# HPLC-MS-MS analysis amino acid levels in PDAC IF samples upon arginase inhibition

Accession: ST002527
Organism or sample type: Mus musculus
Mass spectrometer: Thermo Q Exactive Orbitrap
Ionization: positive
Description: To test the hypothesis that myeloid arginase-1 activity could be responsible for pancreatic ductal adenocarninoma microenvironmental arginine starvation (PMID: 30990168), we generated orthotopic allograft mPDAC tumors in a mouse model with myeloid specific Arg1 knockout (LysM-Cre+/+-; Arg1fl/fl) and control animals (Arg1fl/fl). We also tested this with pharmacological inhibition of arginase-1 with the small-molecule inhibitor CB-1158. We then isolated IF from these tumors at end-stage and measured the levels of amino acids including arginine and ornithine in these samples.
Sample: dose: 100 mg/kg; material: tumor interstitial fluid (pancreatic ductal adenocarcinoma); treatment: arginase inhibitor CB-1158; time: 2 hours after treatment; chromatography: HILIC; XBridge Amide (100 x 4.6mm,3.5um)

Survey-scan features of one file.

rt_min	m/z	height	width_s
4.21	129.1385	2.3e5	14
4.21	379.1725	1.8e5	30
4.21	262.9819	1.7e5	26
4.21	445.2338	1.5e5	23
4.21	225.0718	1.5e5	20
4.21	474.2673	1.2e5	36
4.21	360.9580	1.2e5	26
4.21	376.9315	1.1e5	27
4.21	244.0343	1.1e5	26
4.21	98.9748	1.1e5	16
4.21	354.9406	1.0e5	19
4.21	273.2283	9.2e4	29
4.21	141.0050	7.1e4	11
4.21	379.9939	6.5e4	9
4.21	216.0274	6.4e4	27
4.21	436.9433	6.1e4	11
4.21	202.9938	6.0e4	29
4.21	203.1830	5.6e4	61
4.21	215.9314	5.6e4	13
4.21	161.9927	5.5e4	36
4.21	223.2730	5.3e4	14
4.21	106.0862	5.3e4	30
4.21	395.9670	4.9e4	10
4.21	214.9627	4.9e4	13
4.21	254.9609	4.8e4	22
4.21	290.2436	4.8e4	17
4.21	230.9165	4.5e4	23
4.21	158.9960	4.3e4	13
4.21	194.1172	3.9e4	62
4.21	154.2152	3.5e4	9
4.21	188.1755	3.5e4	13
4.21	98.0712	3.5e4	61
4.23	278.9554	6.2e5	26
4.23	203.0076	1.6e5	23
4.23	170.1287	1.5e5	43
4.23	198.0103	1.0e5	39
4.23	392.9054	5.4e4	23
4.23	280.9537	4.7e4	25
4.26	61.0286	8.2e4	40
4.26	75.0440	7.6e4	29
4.28	122.9643	9.1e4	43
4.33	184.1806	1.4e5	61
4.33	419.0971	3.6e4	15
4.36	202.1799	4.1e5	74
4.36	473.2639	4.0e5	36
4.36	74.0600	3.6e5	49
4.36	202.9690	3.2e5	36
4.36	146.0187	2.3e5	49
4.36	153.0900	2.0e5	48
4.36	186.9953	1.2e5	35
4.36	314.2169	1.2e5	42
4.36	300.9459	8.5e4	27
4.36	220.9413	7.5e4	39
4.36	284.9721	4.7e4	33
4.36	247.0940	4.5e4	30
4.38	104.9922	6.6e5	42
4.38	218.9431	6.0e5	38
4.38	234.9169	2.7e5	38
4.38	290.1271	1.5e5	32
4.38	316.9198	7.8e4	16
4.38	192.2306	6.8e4	61
4.38	292.0465	3.4e4	13
4.40	191.0079	2.3e5	29
4.40	114.0913	2.1e5	64
4.40	335.1461	1.5e5	39
4.40	248.1696	1.1e5	58
4.40	291.1201	1.0e5	33
4.40	301.2229	7.3e4	25
4.40	155.0870	5.9e4	55
4.40	192.0652	4.1e4	9
4.40	186.1125	3.6e4	41
4.40	308.0202	3.6e4	26
4.40	211.1047	3.4e4	7
4.43	453.2089	5.4e5	17
4.43	497.2351	2.8e5	23
4.43	476.3058	2.3e5	17
4.43	206.9818	2.2e5	29
4.43	158.1650	2.1e5	59
4.43	192.1473	1.0e5	15
4.43	437.2348	7.0e4	16
4.43	192.1438	5.0e4	26
4.43	302.1958	4.8e4	49
4.45	388.2534	4.8e5	25
4.45	432.2796	3.6e5	25
4.45	192.1500	2.1e5	15
4.45	233.2009	1.9e5	23
4.45	257.2334	1.6e5	39
4.48	365.1565	8.1e5	23
4.48	409.1827	6.8e5	25
4.48	344.2272	5.2e5	30
4.48	83.0577	1.1e5	20
4.48	393.2087	1.1e5	26
4.48	283.1748	1.0e5	41
4.48	236.9152	5.3e4	38
4.48	208.1620	4.8e4	61
4.48	481.2608	4.5e4	27
4.48	341.2275	3.7e4	28
4.48	240.9532	3.6e4	35
4.48	292.2115	3.4e4	29
4.50	321.1304	8.9e5	29
